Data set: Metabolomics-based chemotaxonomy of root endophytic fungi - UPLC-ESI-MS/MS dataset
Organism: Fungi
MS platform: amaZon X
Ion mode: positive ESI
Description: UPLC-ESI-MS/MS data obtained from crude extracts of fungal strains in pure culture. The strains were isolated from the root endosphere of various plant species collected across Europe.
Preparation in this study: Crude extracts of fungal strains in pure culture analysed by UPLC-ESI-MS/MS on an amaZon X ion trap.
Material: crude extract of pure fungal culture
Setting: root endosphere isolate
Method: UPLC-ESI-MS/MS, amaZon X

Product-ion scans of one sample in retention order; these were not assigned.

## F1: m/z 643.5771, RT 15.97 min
233.0988 (134) / 251.1785 (105) / 290.8409 (96) / 309.2636 (1000) / 310.2649 (179) / 389.2469 (120) / 395.3130 (94) / 415.1914 (93) / 425.2539 (191) / 453.8053 (111) / 459.2061 (140) / 482.2270 (117) / 489.4448 (103) / 494.0059 (93) / 528.9907 (116) / 540.3968 (126) / 541.2566 (110) / 563.2382 (106) / 581.4628 (391) / 582.4260 (140) / 583.4412 (348) / 584.4933 (360) / 589.7108 (95) / 599.2113 (176) / 614.3039 (125) / 625.4044 (177) / 626.1620 (102) / 627.3495 (157) / 631.5674 (158) / 631.8489 (98)

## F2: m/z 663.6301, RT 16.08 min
269.2560 (26) / 283.2493 (26) / 284.2541 (48) / 297.3151 (64) / 298.2131 (20) / 495.2622 (273) / 496.2387 (167) / 543.3866 (35) / 549.3182 (23) / 551.2861 (839) / 552.2925 (434) / 553.2750 (25) / 607.3092 (1000) / 608.3126 (317) / 645.2258 (22) / 650.7204 (36)

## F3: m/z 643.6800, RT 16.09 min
224.1168 (57) / 233.1424 (71) / 281.3209 (98) / 307.2418 (308) / 308.1956 (147) / 309.2820 (1000) / 310.2802 (72) / 343.0787 (59) / 348.9851 (78) / 356.1780 (74) / 371.0795 (59) / 407.2053 (102) / 416.2405 (53) / 432.3037 (96) / 444.7422 (71) / 459.2020 (395) / 460.2162 (60) / 465.0644 (53) / 482.1918 (75) / 483.2440 (74) / 581.4132 (96) / 583.5439 (135) / 584.2980 (60) / 598.2798 (77) / 616.3624 (157) / 624.8681 (60) / 625.3542 (427) / 626.4019 (156) / 627.4420 (184) / 631.3234 (111) / 631.5709 (76) / 631.7789 (98) / 633.0316 (59)

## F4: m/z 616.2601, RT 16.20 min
219.1666 (35) / 253.2130 (35) / 267.2047 (53) / 269.2219 (25) / 281.2615 (1000) / 282.2637 (128) / 283.2385 (51) / 284.2791 (23) / 295.2497 (20) / 309.2685 (229) / 310.2889 (59) / 311.3724 (58) / 315.2626 (28) / 327.2451 (35) / 357.0408 (20) / 363.2345 (25) / 414.7979 (23) / 415.2231 (408) / 416.2223 (86) / 417.2058 (21) / 596.6720 (58) / 597.2674 (376) / 598.2913 (134) / 599.3441 (99)

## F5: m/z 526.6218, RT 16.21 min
177.0828 (65) / 221.1144 (30) / 227.1801 (25) / 270.3022 (53) / 271.1868 (27) / 283.2268 (63) / 327.1723 (919) / 328.1588 (157) / 421.3203 (21) / 481.3570 (26) / 491.3928 (76) / 508.2223 (36) / 508.4791 (34) / 509.3210 (1000) / 510.3202 (275) / 511.3011 (23)

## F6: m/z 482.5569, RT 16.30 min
283.1495 (626) / 284.0817 (58) / 285.1268 (23) / 327.2296 (21) / 399.2067 (32) / 464.4131 (82) / 465.3261 (1000) / 466.2868 (267) / 467.2547 (49)

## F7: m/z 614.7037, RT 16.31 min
177.1045 (44) / 219.1974 (36) / 263.9135 (34) / 265.1296 (50) / 275.1219 (39) / 277.2931 (42) / 281.2477 (354) / 283.3185 (42) / 309.2798 (585) / 310.2156 (45) / 311.1668 (69) / 315.2219 (40) / 323.2026 (39) / 327.2928 (44) / 331.1913 (68) / 332.9796 (37) / 353.1700 (66) / 354.9453 (48) / 356.0411 (85) / 357.0257 (205) / 358.0527 (85) / 359.0118 (34) / 371.2190 (65) / 414.2178 (52) / 415.2076 (1000) / 416.2141 (114) / 453.2996 (34) / 509.3631 (40) / 580.2826 (41) / 581.3108 (43) / 596.5105 (132) / 597.3057 (694) / 598.2521 (46) / 598.4836 (57) / 599.1445 (39) / 599.3915 (38)

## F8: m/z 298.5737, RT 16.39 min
123.9905 (83) / 137.0843 (43) / 148.1081 (83) / 154.0219 (68) / 180.0271 (331) / 181.0537 (111) / 182.1158 (55) / 182.8968 (36) / 185.9894 (31) / 195.0828 (20) / 219.2715 (44) / 224.0532 (119) / 237.2095 (91) / 241.0219 (112) / 252.8668 (68) / 262.0824 (45) / 278.3344 (68) / 279.0537 (108) / 280.0943 (1000) / 281.0987 (191) / 282.1946 (51)

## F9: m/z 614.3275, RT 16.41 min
177.0650 (36) / 235.0022 (37) / 265.1384 (61) / 271.1874 (48) / 271.9668 (36) / 281.2905 (159) / 283.1320 (65) / 290.1672 (38) / 307.3232 (71) / 309.2875 (664) / 310.2604 (137) / 315.2182 (88) / 320.0883 (36) / 323.3172 (36) / 327.1779 (36) / 354.9699 (105) / 355.9934 (75) / 356.9993 (321) / 358.0271 (204) / 358.9790 (48) / 371.0587 (45) / 415.1829 (1000) / 416.1816 (132) / 429.3911 (42) / 461.8342 (35) / 553.1942 (36) / 567.3391 (72) / 577.4117 (229) / 578.4016 (83) / 582.3458 (42) / 594.3926 (52) / 595.2787 (326) / 596.2466 (80) / 596.4041 (35) / 597.3101 (638) / 598.2631 (170)

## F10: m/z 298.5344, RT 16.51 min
135.1469 (39) / 144.1153 (53) / 153.0849 (48) / 180.1309 (426) / 181.1360 (162) / 182.0837 (43) / 195.0527 (38) / 218.8658 (47) / 219.0815 (44) / 219.9281 (155) / 221.1186 (27) / 237.1692 (42) / 252.9661 (62) / 254.1160 (62) / 261.1153 (35) / 271.3340 (54) / 279.2698 (572) / 279.9785 (1000) / 280.7370 (44) / 281.0180 (169)

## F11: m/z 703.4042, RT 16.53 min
273.0535 (159) / 277.3392 (130) / 283.2662 (130) / 374.8384 (126) / 375.3448 (219) / 415.1276 (101) / 419.1847 (499) / 420.1468 (92) / 421.2701 (117) / 432.2452 (103) / 433.2406 (80) / 459.3636 (130) / 471.1825 (76) / 482.9198 (89) / 491.9845 (80) / 502.9526 (92) / 503.1927 (499) / 504.1955 (84) / 505.3884 (81) / 507.6790 (120) / 525.3975 (138) / 550.3211 (82) / 563.4948 (171) / 569.2777 (401) / 570.3041 (211) / 607.7719 (83) / 608.6569 (88) / 614.3343 (147) / 657.3170 (94) / 668.8970 (82) / 674.5530 (85) / 684.1513 (500) / 684.4434 (632) / 685.3973 (475) / 692.1172 (84) / 701.4071 (1000)

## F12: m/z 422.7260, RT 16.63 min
120.1388 (24) / 134.1305 (327) / 135.1299 (25) / 148.1447 (173) / 149.1326 (21) / 190.1784 (22) / 195.0796 (24) / 239.0917 (87) / 296.2354 (96) / 322.2222 (99) / 323.2979 (21) / 336.2844 (1000) / 337.2845 (387) / 338.2412 (84) / 350.2825 (118) / 351.2484 (89) / 377.3682 (24) / 405.2733 (167) / 406.2014 (59) / 407.2903 (111)

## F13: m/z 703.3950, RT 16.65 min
223.1112 (76) / 233.1031 (67) / 252.1095 (72) / 263.1370 (79) / 281.1495 (87) / 283.1874 (116) / 290.9573 (94) / 309.0358 (80) / 309.3783 (104) / 311.2983 (83) / 369.2298 (68) / 371.1521 (92) / 399.4614 (95) / 407.2041 (90) / 420.1378 (81) / 425.2961 (91) / 445.0784 (70) / 447.2416 (97) / 503.2468 (641) / 504.2206 (148) / 563.3035 (75) / 569.2823 (95) / 570.3628 (75) / 573.2651 (90) / 589.3516 (83) / 658.4258 (76) / 684.3101 (215) / 684.6274 (114) / 685.4120 (304) / 686.4150 (142) / 689.5550 (98) / 689.7807 (68) / 692.0764 (110) / 692.5467 (69) / 693.8776 (86) / 701.4677 (1000)

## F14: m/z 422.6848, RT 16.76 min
133.0482 (24) / 134.1182 (181) / 148.1386 (128) / 149.1505 (21) / 239.0907 (44) / 296.1467 (23) / 322.2260 (86) / 323.3488 (32) / 336.2628 (1000) / 337.2733 (349) / 338.2257 (41) / 350.3209 (137) / 351.3078 (96) / 364.2777 (30) / 405.3061 (78) / 407.3211 (60)

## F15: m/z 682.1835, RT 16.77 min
233.1442 (430) / 233.8144 (179) / 291.1016 (288) / 367.2289 (203) / 394.9813 (172) / 399.2640 (1000) / 400.1794 (154) / 407.1481 (395) / 423.7621 (273) / 425.2159 (292) / 464.8287 (163) / 482.2093 (143) / 483.2315 (151) / 501.7425 (152) / 521.3729 (161) / 540.4186 (161) / 541.1979 (170) / 549.4342 (139) / 561.3038 (144) / 598.2791 (147) / 619.4601 (144) / 621.2748 (184) / 623.4396 (722) / 627.8157 (283) / 657.0746 (319) / 662.4954 (175) / 663.4313 (240) / 664.0884 (184) / 670.2414 (141) / 670.4993 (158)

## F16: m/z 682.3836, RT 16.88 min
233.0796 (1000) / 262.0887 (237) / 291.0791 (291) / 329.2094 (228) / 389.1801 (281) / 399.3151 (830) / 400.2905 (202) / 407.0856 (386) / 416.2512 (251) / 425.1822 (383) / 445.3150 (237) / 447.2358 (249) / 498.2846 (261) / 502.1263 (200) / 519.3528 (216) / 541.2231 (268) / 549.3143 (205) / 556.2701 (437) / 558.4091 (251) / 621.3016 (259) / 623.4413 (810) / 624.4323 (204) / 635.3416 (366) / 658.2699 (243) / 670.2614 (184) / 670.6689 (309) / 672.3713 (214) / 674.4087 (357) / 680.4417 (254)

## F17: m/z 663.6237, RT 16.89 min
269.2411 (22) / 283.1865 (28) / 495.2303 (236) / 496.2525 (161) / 497.1808 (22) / 543.3561 (80) / 551.2787 (673) / 552.2855 (311) / 553.2238 (50) / 607.3213 (1000) / 608.2864 (197) / 652.6219 (23)

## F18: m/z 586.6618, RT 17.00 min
281.1501 (22) / 283.2870 (49) / 307.2410 (23) / 309.1675 (31) / 474.3301 (650) / 475.2917 (292) / 476.3399 (56) / 530.3121 (1000) / 531.3185 (260)

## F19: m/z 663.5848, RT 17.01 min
269.2301 (33) / 495.2188 (298) / 496.2046 (206) / 497.2352 (29) / 502.3503 (29) / 543.2748 (53) / 549.3107 (22) / 551.2838 (806) / 552.2766 (411) / 552.6876 (26) / 553.2860 (42) / 607.3335 (1000) / 607.9907 (24) / 608.3050 (248) / 609.3038 (31) / 647.3480 (30) / 650.8521 (21)

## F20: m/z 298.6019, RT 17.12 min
102.0796 (61) / 120.1453 (104) / 133.0844 (114) / 148.1778 (55) / 154.0218 (88) / 158.0841 (32) / 166.0826 (26) / 169.2092 (53) / 180.0781 (406) / 184.1155 (102) / 192.9410 (44) / 237.2720 (146) / 242.1458 (27) / 243.1783 (68) / 251.0213 (25) / 252.8029 (47) / 255.1782 (112) / 269.2719 (131) / 279.1410 (44) / 279.9834 (1000) / 280.3365 (281) / 280.8773 (176) / 281.1900 (44)

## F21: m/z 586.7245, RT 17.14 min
227.1107 (23) / 237.2222 (25) / 261.2312 (42) / 281.2332 (279) / 282.3362 (32) / 283.2578 (226) / 307.2780 (37) / 309.2603 (60) / 328.1356 (25) / 334.3264 (34) / 362.2265 (28) / 371.2200 (56) / 372.1911 (94) / 387.2154 (31) / 415.2388 (44) / 418.1304 (22) / 428.1925 (24) / 459.2710 (44) / 473.2677 (68) / 474.3036 (646) / 475.2968 (327) / 476.3320 (35) / 527.4218 (33) / 530.3679 (1000) / 531.3131 (269) / 532.3269 (52) / 541.2144 (33) / 551.1834 (38) / 567.3767 (35) / 567.9365 (27) / 568.3550 (171) / 569.0955 (92) / 569.4921 (76) / 570.2693 (67) / 571.0851 (27) / 584.5031 (32)

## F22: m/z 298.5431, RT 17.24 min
111.1468 (65) / 133.1304 (87) / 148.1125 (23) / 153.1467 (40) / 161.0844 (56) / 169.0530 (39) / 180.0092 (215) / 181.0085 (70) / 224.8028 (24) / 225.1202 (25) / 234.1155 (76) / 236.9989 (158) / 239.1781 (67) / 241.1781 (45) / 253.1721 (143) / 263.1157 (53) / 270.2093 (54) / 278.8971 (29) / 279.1318 (47) / 279.9786 (1000) / 281.1378 (273)

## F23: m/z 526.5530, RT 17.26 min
177.0648 (70) / 221.0742 (32) / 227.1714 (40) / 270.2515 (162) / 271.1609 (43) / 283.2726 (88) / 326.2850 (23) / 327.1646 (713) / 328.2299 (60) / 507.4179 (44) / 508.4798 (94) / 509.2950 (1000) / 510.3010 (257) / 511.3403 (59)

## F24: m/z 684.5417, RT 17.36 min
268.9372 (48) / 284.9904 (24) / 324.9410 (56) / 355.0729 (236) / 356.0596 (57) / 357.0446 (33) / 359.0272 (46) / 359.9525 (31) / 360.6672 (21) / 362.4419 (21) / 374.8075 (30) / 376.3503 (25) / 429.0244 (1000) / 430.0240 (244) / 431.0225 (163) / 445.0790 (31)

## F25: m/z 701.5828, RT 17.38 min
233.1343 (1000) / 268.9614 (534) / 291.2253 (330) / 335.8048 (314) / 354.8436 (265) / 355.0791 (521) / 367.2329 (359) / 371.0509 (900) / 407.2379 (301) / 418.3576 (269) / 427.3507 (297) / 429.0271 (635) / 430.0686 (271) / 444.5368 (434) / 445.0161 (850) / 446.1199 (323) / 482.2119 (351) / 483.2752 (366) / 500.3856 (402) / 503.2770 (487) / 531.7410 (318) / 532.2393 (254) / 540.5195 (245) / 588.4274 (400) / 599.2111 (321) / 612.8976 (339) / 616.2238 (260) / 657.3579 (382) / 674.3961 (250) / 682.3573 (515) / 683.4700 (638)

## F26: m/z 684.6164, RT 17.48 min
226.9355 (20) / 268.9165 (45) / 285.0067 (34) / 324.9790 (30) / 325.8962 (22) / 355.0435 (231) / 355.9984 (84) / 357.0300 (34) / 358.9397 (67) / 359.4196 (26) / 359.9440 (40) / 360.4350 (21) / 360.9207 (36) / 361.3055 (22) / 374.3528 (31) / 375.0296 (30) / 393.7058 (24) / 428.1548 (26) / 429.0549 (1000) / 430.0120 (282) / 430.9885 (181)

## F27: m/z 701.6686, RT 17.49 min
223.0270 (304) / 233.1487 (456) / 251.0414 (341) / 272.9355 (321) / 291.1838 (441) / 308.2191 (264) / 309.3083 (354) / 349.1494 (267) / 354.9978 (654) / 357.7610 (333) / 371.1052 (1000) / 398.7538 (393) / 425.1491 (289) / 429.0949 (391) / 444.7269 (428) / 445.0613 (470) / 465.1427 (409) / 475.2572 (640) / 483.0488 (379) / 503.2941 (262) / 540.3851 (303) / 556.3601 (283) / 588.3241 (296) / 599.3611 (429) / 614.3914 (303) / 616.3575 (303) / 665.4079 (269) / 674.4159 (337) / 675.4693 (281) / 683.4209 (327) / 684.1635 (304) / 685.4134 (312) / 688.8147 (618) / 689.4138 (272)

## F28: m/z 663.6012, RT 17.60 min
227.1817 (34) / 269.3003 (32) / 283.2551 (61) / 405.1766 (27) / 489.3350 (23) / 495.2610 (321) / 496.2688 (177) / 497.2208 (21) / 543.3773 (48) / 549.3484 (26) / 551.2835 (918) / 552.3016 (310) / 596.7853 (21) / 607.3112 (1000) / 607.8019 (29) / 608.3391 (334) / 645.4838 (43) / 647.3242 (22)

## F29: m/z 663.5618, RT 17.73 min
223.0847 (21) / 269.2524 (31) / 283.2939 (33) / 336.1037 (41) / 354.7405 (20) / 447.3481 (25) / 449.3098 (25) / 495.2621 (313) / 496.2202 (144) / 497.3364 (30) / 543.4057 (76) / 549.3750 (43) / 551.2958 (903) / 552.2711 (376) / 606.3354 (23) / 607.3037 (1000) / 608.3541 (294) / 638.3764 (21) / 645.3603 (49) / 646.4447 (31) / 647.2759 (48)

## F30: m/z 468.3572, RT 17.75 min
149.1388 (63) / 175.1493 (46) / 177.1375 (62) / 221.1494 (31) / 239.0824 (83) / 283.1300 (508) / 284.1813 (102) / 299.2346 (58) / 313.2414 (47) / 327.2575 (68) / 327.7417 (44) / 328.1782 (42) / 337.0824 (45) / 338.1522 (37) / 339.1275 (61) / 341.2990 (34) / 344.1158 (42) / 392.7405 (51) / 405.2312 (31) / 405.7750 (47) / 417.7108 (43) / 421.0250 (40) / 421.3166 (112) / 422.1089 (42) / 422.4033 (33) / 438.7840 (55) / 439.8478 (45) / 445.7632 (59) / 446.2153 (30) / 448.1303 (30) / 448.9619 (67) / 449.3197 (696) / 450.3768 (229) / 450.8943 (142) / 451.3084 (1000) / 452.2763 (184)

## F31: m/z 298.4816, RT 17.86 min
129.1713 (31) / 153.0436 (48) / 177.1635 (36) / 180.0439 (570) / 181.0381 (64) / 182.1320 (47) / 183.0415 (31) / 198.0233 (24) / 206.8344 (25) / 209.0229 (35) / 249.8363 (30) / 250.7415 (51) / 251.2992 (26) / 252.8543 (62) / 253.3078 (54) / 260.0535 (35) / 273.7425 (31) / 274.1139 (56) / 278.2282 (53) / 278.9066 (102) / 279.2564 (159) / 280.0607 (1000) / 281.0911 (52) / 287.1156 (35)

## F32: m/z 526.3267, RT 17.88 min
177.0999 (40) / 265.1614 (57) / 283.2722 (51) / 297.2899 (21) / 314.8363 (30) / 315.2841 (47) / 327.1709 (943) / 328.2069 (81) / 384.7409 (25) / 386.7211 (21) / 388.8305 (52) / 395.2005 (28) / 401.0497 (21) / 419.3988 (27) / 421.3529 (43) / 447.1991 (37) / 478.7982 (22) / 481.1406 (57) / 483.3696 (36) / 484.1204 (28) / 484.7170 (23) / 489.1492 (20) / 502.8815 (30) / 503.2769 (22) / 503.8087 (27) / 504.3357 (22) / 504.7017 (35) / 505.8867 (26) / 506.4583 (68) / 506.6746 (29) / 506.9106 (21) / 507.4032 (151) / 508.5339 (124) / 509.3407 (1000) / 510.3792 (273) / 513.8994 (35)

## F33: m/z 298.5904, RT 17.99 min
148.0162 (20) / 153.0616 (23) / 180.0342 (607) / 181.1012 (25) / 182.1428 (21) / 241.1793 (23) / 250.8435 (26) / 278.7540 (26) / 280.0354 (1000) / 280.9896 (30) / 281.2158 (34)

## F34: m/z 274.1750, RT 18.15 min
101.8969 (59) / 136.0226 (149) / 143.1162 (55) / 143.9818 (181) / 144.1438 (89) / 144.9275 (74) / 157.8654 (47) / 189.0219 (105) / 189.8865 (48) / 192.1156 (79) / 218.1687 (165) / 226.1468 (82) / 226.9249 (202) / 229.1468 (43) / 230.1836 (46) / 233.8685 (96) / 250.9603 (83) / 251.7811 (48) / 254.0907 (452) / 254.2677 (220) / 255.1966 (402) / 255.8718 (267) / 256.2230 (1000) / 256.8372 (128)

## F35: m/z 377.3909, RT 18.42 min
107.1449 (40) / 131.1503 (42) / 133.1451 (68) / 155.0889 (83) / 157.0864 (83) / 159.1117 (180) / 171.0867 (120) / 177.8031 (41) / 195.0512 (293) / 196.2192 (41) / 197.1031 (315) / 209.1301 (96) / 211.0572 (49) / 223.1597 (76) / 240.1245 (50) / 249.1801 (86) / 250.1648 (95) / 251.1443 (1000) / 252.1045 (127) / 253.1598 (206) / 277.1294 (55) / 279.2096 (56) / 293.1495 (215) / 307.2968 (40) / 332.2643 (60) / 332.9079 (86) / 348.0692 (42) / 348.9106 (92) / 353.7247 (47) / 355.0713 (41) / 357.9095 (49) / 358.2057 (46) / 358.7156 (58) / 359.7410 (41) / 361.2491 (238) / 362.1644 (54)

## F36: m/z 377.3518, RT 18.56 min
133.1026 (33) / 155.1799 (38) / 157.1418 (127) / 159.0598 (97) / 171.0974 (168) / 181.1068 (42) / 182.1991 (40) / 195.1452 (53) / 196.1141 (84) / 197.1407 (169) / 201.1545 (53) / 209.1201 (62) / 210.1161 (50) / 223.1092 (101) / 224.2254 (43) / 225.1351 (57) / 235.1348 (69) / 237.1198 (66) / 238.2100 (47) / 249.0969 (84) / 250.1383 (85) / 251.1740 (1000) / 252.1175 (313) / 253.2360 (86) / 279.1813 (45) / 283.1165 (35) / 293.1134 (163) / 297.2663 (43) / 305.2051 (75) / 319.1130 (37) / 332.0396 (48) / 332.8963 (43) / 347.8149 (91) / 359.2319 (41) / 361.2660 (167) / 369.2326 (53)

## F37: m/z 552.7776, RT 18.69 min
361.8717 (1000) / 362.8227 (58) / 435.4379 (55) / 467.1896 (71) / 473.2325 (88) / 474.3982 (124) / 474.8941 (93) / 476.0391 (104) / 489.8636 (83) / 490.0505 (50) / 490.9688 (98) / 491.2799 (60) / 491.7810 (239) / 492.0551 (158) / 492.5701 (129) / 492.9882 (135) / 493.2056 (77) / 493.3871 (74) / 494.2879 (132) / 494.5481 (57) / 494.7977 (86) / 495.1049 (93) / 496.4843 (51) / 497.3784 (70) / 500.8184 (68) / 512.4048 (63) / 521.1687 (59) / 521.6385 (59) / 522.6235 (56) / 523.1335 (207) / 523.4153 (94) / 523.7510 (147) / 524.5187 (70) / 525.0238 (62) / 528.0812 (55) / 533.2742 (72)

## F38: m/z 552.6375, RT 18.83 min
359.8740 (71) / 361.8761 (1000) / 362.7779 (88) / 362.9782 (70) / 467.0391 (97) / 473.2763 (54) / 474.9272 (58) / 475.5248 (76) / 475.9961 (61) / 490.0215 (64) / 490.8172 (196) / 491.1513 (118) / 492.1250 (339) / 492.6901 (154) / 492.9276 (94) / 493.2047 (85) / 493.7617 (75) / 494.3185 (111) / 494.7354 (134) / 494.9735 (84) / 495.8650 (151) / 496.2832 (55) / 496.9429 (64) / 504.9447 (63) / 507.6155 (75) / 510.3300 (68) / 512.1595 (76) / 512.9745 (62) / 523.2029 (237) / 524.9803 (58) / 525.8641 (55) / 528.8378 (71) / 532.9557 (62) / 533.4274 (68) / 534.3577 (74) / 536.1406 (54)

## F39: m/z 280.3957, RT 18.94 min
148.0565 (42) / 149.0420 (25) / 153.0607 (110) / 154.0182 (32) / 180.0867 (1000) / 181.0175 (29) / 182.0407 (113) / 230.0758 (25) / 252.1993 (36)

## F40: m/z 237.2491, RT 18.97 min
108.0470 (107) / 118.0445 (1000) / 150.0234 (63) / 177.0633 (99) / 177.8841 (28) / 195.0112 (186) / 213.8031 (37) / 217.9220 (27) / 218.9909 (25)
